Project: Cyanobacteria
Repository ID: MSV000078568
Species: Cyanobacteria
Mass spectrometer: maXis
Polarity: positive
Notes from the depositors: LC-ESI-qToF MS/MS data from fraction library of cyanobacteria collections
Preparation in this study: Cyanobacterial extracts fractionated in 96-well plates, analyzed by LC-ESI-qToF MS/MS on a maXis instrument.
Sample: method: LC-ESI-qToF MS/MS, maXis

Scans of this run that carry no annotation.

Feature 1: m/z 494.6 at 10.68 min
494.6	999
492.5	59
446.9	50
430.9	71
362.9	110
294.9	64
270.3	78
226.9	170
159.0	47
127.5	44

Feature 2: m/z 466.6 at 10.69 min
466.7	72
466.5	999
466.4	72
466.3	88
421.4	80
403.4	75
374.7	85
266.0	78
243.2	90
181.9	82

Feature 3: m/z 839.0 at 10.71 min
770.9	111
702.9	356
634.9	161
566.9	440
544.4	99
498.9	137
430.9	216
362.9	409
228.0	208
227.0	999

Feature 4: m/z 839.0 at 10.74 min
770.9	85
702.9	211
608.7	78
599.7	96
566.9	309
430.9	201
362.9	183
350.9	78
227.0	999
159.0	69

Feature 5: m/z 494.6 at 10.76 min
494.6	999
493.0	15
492.5	23
487.6	16
430.9	21
362.9	43
294.9	17
227.0	115
159.0	17
135.0	17

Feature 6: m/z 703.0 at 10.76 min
634.9	119
566.9	217
498.9	350
432.9	174
431.9	147
430.9	444
362.9	200
320.9	112
226.9	999
159.0	329

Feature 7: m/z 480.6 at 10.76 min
480.5	999
477.4	50
463.4	50
343.1	45
320.9	48
220.4	46
209.9	45
159.1	47
159.0	44
122.3	44

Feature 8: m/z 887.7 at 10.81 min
887.6	786
609.3	470
608.3	173
592.3	347
591.3	999
560.2	144
559.2	244
549.2	277
531.2	199
226.9	270

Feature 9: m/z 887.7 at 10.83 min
887.6	722
609.3	510
608.3	206
592.3	410
591.3	999
559.2	146
550.3	265
548.2	148
531.2	268
456.8	146

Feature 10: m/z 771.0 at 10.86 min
770.9	126
702.9	155
634.9	352
566.9	300
498.9	289
430.9	419
362.9	189
228.0	113
227.0	999
159.0	310

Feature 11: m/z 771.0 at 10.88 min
705.5	130
702.9	297
634.9	377
566.9	542
498.9	414
431.9	124
430.9	385
362.9	244
227.0	999
159.0	242

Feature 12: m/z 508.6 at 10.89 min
508.5	999
508.5	108
428.8	82
371.2	138
308.9	84
306.9	139
252.9	97
243.3	84
227.0	147
159.0	87

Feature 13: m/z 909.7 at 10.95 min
909.7	282
909.6	999
770.8	292
634.9	297
631.3	430
581.2	368
566.9	203
498.9	337
227.0	789
159.0	201

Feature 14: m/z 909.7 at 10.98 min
909.5	784
634.9	247
631.3	491
587.3	291
581.2	358
556.2	237
555.2	381
537.2	558
430.9	287
227.0	999

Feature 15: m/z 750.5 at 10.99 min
750.5	143
712.4	239
711.4	805
710.4	694
709.4	999
693.4	139
430.9	132
339.2	132
226.9	275
159.0	184

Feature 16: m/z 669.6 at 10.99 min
669.5	999
667.0	102
637.4	129
636.9	98
629.6	96
430.9	175
417.3	104
362.9	330
228.0	143
227.0	490

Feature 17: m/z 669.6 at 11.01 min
670.0	650
669.8	135
669.5	999
669.3	95
508.1	93
498.9	90
430.9	95
362.9	238
312.3	116
227.0	254

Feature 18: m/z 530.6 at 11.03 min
530.5	999
530.4	32
528.5	45
498.9	31
497.8	31
456.3	31
362.9	48
226.9	363
184.9	34
159.0	79

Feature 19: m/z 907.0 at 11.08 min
634.9	287
632.3	482
631.3	470
555.2	430
538.2	367
537.2	455
498.9	307
430.9	273
362.9	450
227.0	999

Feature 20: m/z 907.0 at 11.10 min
702.9	257
632.3	218
631.3	417
613.2	237
587.3	243
581.2	358
537.2	449
362.9	246
227.0	999
159.0	229

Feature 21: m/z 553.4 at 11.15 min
553.4	95
551.6	83
551.3	63
550.6	120
509.6	97
508.5	256
499.3	111
498.3	391
497.3	999
441.2	109

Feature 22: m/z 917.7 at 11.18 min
917.6	600
831.6	101
830.6	135
639.3	261
607.3	127
553.3	210
552.3	774
551.3	999
226.9	140
159.0	176

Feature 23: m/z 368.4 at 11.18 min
368.4	169
368.4	999
326.3	528
301.2	145
283.3	238
282.3	324
252.9	130
229.0	121
186.9	117
184.9	143

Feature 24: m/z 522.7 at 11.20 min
522.7	46
522.6	999
483.0	32
405.9	36
362.9	31
350.8	35
320.9	50
270.3	44
270.3	30
184.9	53

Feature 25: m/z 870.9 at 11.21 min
634.9	132
498.9	158
495.6	121
479.3	115
430.9	151
362.9	132
294.9	94
226.9	999
167.1	98
159.0	303

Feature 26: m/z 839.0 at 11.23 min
770.8	169
702.9	322
634.9	277
584.2	155
566.9	559
498.9	163
430.9	357
362.9	301
226.9	999
159.0	97

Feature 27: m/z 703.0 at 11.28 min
669.5	119
634.9	64
566.9	148
498.9	304
430.9	999
362.9	420
361.1	84
294.9	128
227.0	597
159.0	185

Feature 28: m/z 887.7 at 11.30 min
887.6	999
610.3	167
609.3	343
608.3	81
592.3	75
591.3	208
550.3	60
549.2	128
548.2	44
531.2	47

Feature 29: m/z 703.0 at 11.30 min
702.9	115
566.9	204
498.9	153
430.9	746
362.9	266
345.2	253
289.1	134
227.0	999
159.0	312
147.1	155

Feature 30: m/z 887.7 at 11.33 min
887.6	999
610.3	352
609.3	716
608.3	152
592.3	185
591.3	525
550.3	147
549.2	233
548.2	64
531.2	142

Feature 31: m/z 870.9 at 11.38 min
868.5	154
867.5	154
838.8	128
830.3	171
635.9	137
634.9	135
430.9	160
362.9	137
227.0	999
159.0	256

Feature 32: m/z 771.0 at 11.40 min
702.9	140
636.9	100
566.9	342
498.9	338
473.1	226
431.9	172
430.9	367
294.9	105
227.0	999
159.0	318

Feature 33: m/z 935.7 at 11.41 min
935.5	603
662.3	575
661.3	999
634.9	469
625.2	434
573.2	290
498.9	223
430.9	316
362.9	393
227.0	798

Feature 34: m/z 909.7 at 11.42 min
909.6	999
634.9	140
632.3	227
631.3	587
613.2	81
582.2	93
581.2	265
555.2	103
537.2	99
227.0	128

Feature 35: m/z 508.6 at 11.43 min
508.5	999
451.8	77
439.2	62
423.2	66
312.3	63
284.3	113
282.3	67
256.3	162
227.0	62
159.0	77

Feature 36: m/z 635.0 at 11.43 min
633.4	313
632.1	192
498.9	122
464.5	110
430.9	545
362.9	940
294.9	129
227.0	999
159.0	429
91.0	160

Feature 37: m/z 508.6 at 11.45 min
508.5	999
506.6	62
469.3	48
415.9	53
284.3	174
279.6	50
256.3	118
234.0	45
226.9	87
54.8	44

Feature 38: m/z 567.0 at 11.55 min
430.9	336
363.9	134
362.9	999
294.9	188
284.3	99
227.0	720
201.1	168
160.0	97
159.0	324
113.6	114

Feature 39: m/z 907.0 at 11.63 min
634.9	152
632.3	404
631.3	999
613.2	218
587.3	119
582.2	134
581.2	384
566.9	126
555.2	171
227.0	242

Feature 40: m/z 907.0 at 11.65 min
632.3	409
631.3	999
613.2	195
587.3	229
582.2	151
581.2	387
572.2	96
555.2	241
537.2	176
227.0	248

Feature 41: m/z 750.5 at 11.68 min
713.4	105
712.4	237
711.4	495
710.4	338
709.4	999
694.4	129
693.4	107
430.9	118
362.9	101
227.0	105

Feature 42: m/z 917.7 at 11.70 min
917.6	999
831.6	56
830.6	87
640.3	53
639.3	135
553.3	106
552.3	313
551.3	517
227.0	70
159.0	39

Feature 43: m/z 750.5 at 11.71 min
750.5	133
727.4	118
712.4	217
711.4	524
710.4	515
709.4	999
695.3	153
495.6	120
159.0	186
91.0	120

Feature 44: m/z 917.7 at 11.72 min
917.6	999
885.5	66
830.6	109
639.3	197
638.3	56
607.3	68
553.3	106
552.3	431
551.3	429
227.0	138

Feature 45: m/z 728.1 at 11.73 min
728.5	576
728.0	999
725.0	229
698.5	268
686.4	217
685.4	987
573.7	201
379.9	241
226.9	486
159.0	529

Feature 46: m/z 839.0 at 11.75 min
702.9	340
634.9	322
566.9	351
498.9	129
430.9	277
362.9	192
294.9	156
289.0	91
227.0	999
74.2	90

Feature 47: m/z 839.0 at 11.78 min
770.9	106
702.9	393
635.9	103
634.9	249
567.9	115
566.9	478
430.9	333
362.9	141
294.9	114
226.9	999

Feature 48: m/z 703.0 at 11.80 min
699.5	133
699.0	83
566.9	181
498.9	145
431.9	86
430.9	999
362.9	410
294.9	95
227.0	677
159.0	149

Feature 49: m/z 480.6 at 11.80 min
480.5	654
480.5	999
478.3	63
343.1	64
258.3	59
256.3	283
256.2	67
228.4	61
158.2	63
111.1	67

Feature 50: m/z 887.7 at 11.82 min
887.6	999
610.3	129
609.3	355
608.3	95
592.3	37
591.3	146
550.3	39
549.2	90
548.2	43
531.2	36

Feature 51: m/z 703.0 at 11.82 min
702.9	134
699.5	169
670.0	160
566.9	142
498.9	134
431.9	210
430.9	999
362.9	245
227.0	896
159.0	536

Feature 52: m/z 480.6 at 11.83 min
480.5	999
335.0	42
314.5	38
284.3	77
256.3	235
236.6	51
229.2	39
225.0	37
172.2	41
54.3	48

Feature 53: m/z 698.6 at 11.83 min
699.0	426
698.5	640
634.9	200
566.9	325
498.9	166
430.9	612
362.9	341
226.9	999
163.0	101
159.0	193

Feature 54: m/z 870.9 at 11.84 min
868.6	121
566.9	188
498.9	161
430.9	235
362.9	135
294.9	160
228.0	203
226.9	999
206.0	117
159.0	124

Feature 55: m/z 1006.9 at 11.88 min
888.6	140
886.6	273
886.5	160
885.5	167
524.6	149
498.9	165
430.9	419
362.9	286
227.0	999
159.0	236

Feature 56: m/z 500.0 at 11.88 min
497.6	234
496.6	277
485.8	70
454.9	90
430.9	113
362.9	309
228.0	210
227.0	999
159.0	318
157.0	74

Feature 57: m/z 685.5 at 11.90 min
685.6	12
685.4	999
685.2	8
614.6	14
613.6	11
494.6	11
493.7	9
362.9	8
257.0	11
227.0	30

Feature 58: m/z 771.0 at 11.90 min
634.9	151
566.9	176
498.9	435
437.2	121
430.9	444
362.9	212
294.9	159
228.0	97
227.0	999
159.0	264

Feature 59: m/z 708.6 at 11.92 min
708.5	767
664.5	249
663.5	873
608.4	159
607.4	204
552.3	247
551.3	573
496.3	404
495.3	999
439.2	276

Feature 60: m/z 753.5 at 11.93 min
753.4	94
713.4	106
712.4	122
711.4	264
710.4	200
709.4	455
687.4	179
686.4	208
685.4	999
227.0	158

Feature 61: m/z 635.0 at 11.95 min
633.4	94
632.6	83
566.9	94
498.9	77
497.3	66
430.9	516
362.9	445
294.9	117
227.0	999
159.0	456

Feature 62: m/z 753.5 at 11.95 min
753.4	93
712.4	156
711.4	227
710.4	147
709.4	183
687.4	101
686.4	627
685.4	999
226.9	91
159.0	87

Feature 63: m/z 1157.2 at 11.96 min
1157.0	85
685.4	57
498.9	100
496.6	110
495.6	418
494.6	999
430.9	61
362.9	81
226.9	100
159.0	55

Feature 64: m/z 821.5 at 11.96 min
770.9	92
687.4	183
686.4	598
685.4	999
430.9	126
362.9	134
226.9	421
162.1	81
161.1	149
157.1	79

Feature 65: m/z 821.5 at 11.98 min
821.6	216
687.4	211
686.4	569
685.4	999
362.9	227
227.0	220
163.1	126
161.1	140
158.1	185
157.1	166

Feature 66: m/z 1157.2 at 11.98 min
1157.0	119
685.4	76
631.2	62
498.9	91
496.6	140
495.6	581
494.6	999
430.9	103
227.0	116
159.0	67

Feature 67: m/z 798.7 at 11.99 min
685.4	226
592.8	121
498.9	195
495.3	131
430.9	241
362.9	121
227.0	421
159.0	166
137.1	215
136.1	999

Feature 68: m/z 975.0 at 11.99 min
909.6	406
838.8	547
770.8	276
702.9	436
498.9	235
430.9	324
362.9	532
309.1	300
227.0	999
159.0	267

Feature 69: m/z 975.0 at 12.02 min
909.5	236
838.8	252
702.9	322
634.9	144
631.3	204
566.9	144
430.9	280
362.9	400
309.1	232
227.0	999

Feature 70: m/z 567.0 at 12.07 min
566.6	142
564.6	151
430.9	241
362.9	651
294.9	138
228.0	196
227.0	999
159.0	420
91.0	92
74.0	96

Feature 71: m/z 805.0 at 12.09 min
702.9	83
634.9	83
566.9	134
498.9	264
430.9	278
362.9	189
294.9	115
227.0	490
159.0	229
146.1	999

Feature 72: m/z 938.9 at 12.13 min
938.6	115
702.9	196
634.9	168
566.9	180
498.9	124
430.9	224
362.9	129
227.0	999
226.4	108
159.0	173

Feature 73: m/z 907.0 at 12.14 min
770.9	549
632.3	356
631.3	770
613.2	285
581.2	417
555.2	409
537.2	590
430.9	291
362.9	693
227.0	999

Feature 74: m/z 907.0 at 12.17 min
906.8	246
838.8	262
770.8	329
634.9	270
632.3	420
631.3	999
498.9	169
430.9	337
362.9	430
227.0	651

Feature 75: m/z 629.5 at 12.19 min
629.6	98
629.4	999
626.6	95
625.6	158
498.9	128
430.9	155
420.9	91
362.9	181
227.0	314
159.0	198

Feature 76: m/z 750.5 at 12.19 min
712.4	267
711.4	516
710.4	593
709.4	999
685.4	387
430.9	152
362.9	143
227.0	331
159.0	295
146.1	167

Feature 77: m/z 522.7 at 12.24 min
522.7	50
522.6	999
520.6	90
480.5	39
388.9	32
320.9	49
294.9	29
270.3	30
227.0	49
159.0	51

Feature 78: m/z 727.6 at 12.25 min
728.0	30
727.8	27
727.5	69
690.2	23
688.4	34
687.4	118
686.4	558
685.4	999
430.9	31
227.0	36

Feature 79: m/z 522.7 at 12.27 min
522.6	999
520.6	107
516.8	29
481.5	42
425.5	26
330.8	28
229.0	28
228.1	26
227.3	25
227.0	57

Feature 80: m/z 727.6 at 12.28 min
728.0	28
727.5	33
687.4	170
686.4	567
685.4	999
388.8	24
320.9	21
311.9	23
235.2	21
227.0	49

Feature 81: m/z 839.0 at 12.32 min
770.8	115
702.9	284
634.9	129
567.9	74
566.9	350
498.9	89
430.9	185
362.9	209
227.0	999
159.0	187

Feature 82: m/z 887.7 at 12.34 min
887.6	999
610.3	199
609.3	466
608.3	89
592.3	119
591.3	350
550.2	83
549.2	173
548.2	71
226.9	101

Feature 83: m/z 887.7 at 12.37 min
887.6	999
610.3	181
609.3	465
608.3	116
592.3	150
591.3	330
550.3	90
549.2	130
531.2	204
227.0	141

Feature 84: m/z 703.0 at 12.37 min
701.4	96
699.0	105
634.9	159
566.9	247
499.9	112
498.9	212
430.9	961
362.9	449
227.0	999
159.0	351

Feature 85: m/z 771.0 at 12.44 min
770.8	86
767.7	79
634.9	107
566.9	236
498.9	216
430.9	341
417.0	72
362.9	293
227.0	999
159.0	218

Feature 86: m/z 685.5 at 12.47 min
685.6	29
685.4	999
685.2	24
683.4	32
567.9	19
498.9	22
363.9	19
353.8	22
226.9	99
141.0	21

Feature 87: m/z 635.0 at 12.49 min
633.4	82
499.9	69
498.9	387
431.9	121
430.9	924
362.9	999
294.9	123
228.0	100
227.0	907
159.0	278

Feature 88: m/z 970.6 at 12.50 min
970.5	259
770.9	206
702.9	321
694.2	218
692.2	259
634.9	230
430.9	171
362.9	514
294.9	226
227.0	999

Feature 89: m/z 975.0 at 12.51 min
839.0	482
771.0	306
703.0	730
635.0	178
567.0	207
499.0	166
466.6	229
431.0	298
363.0	452
227.0	999
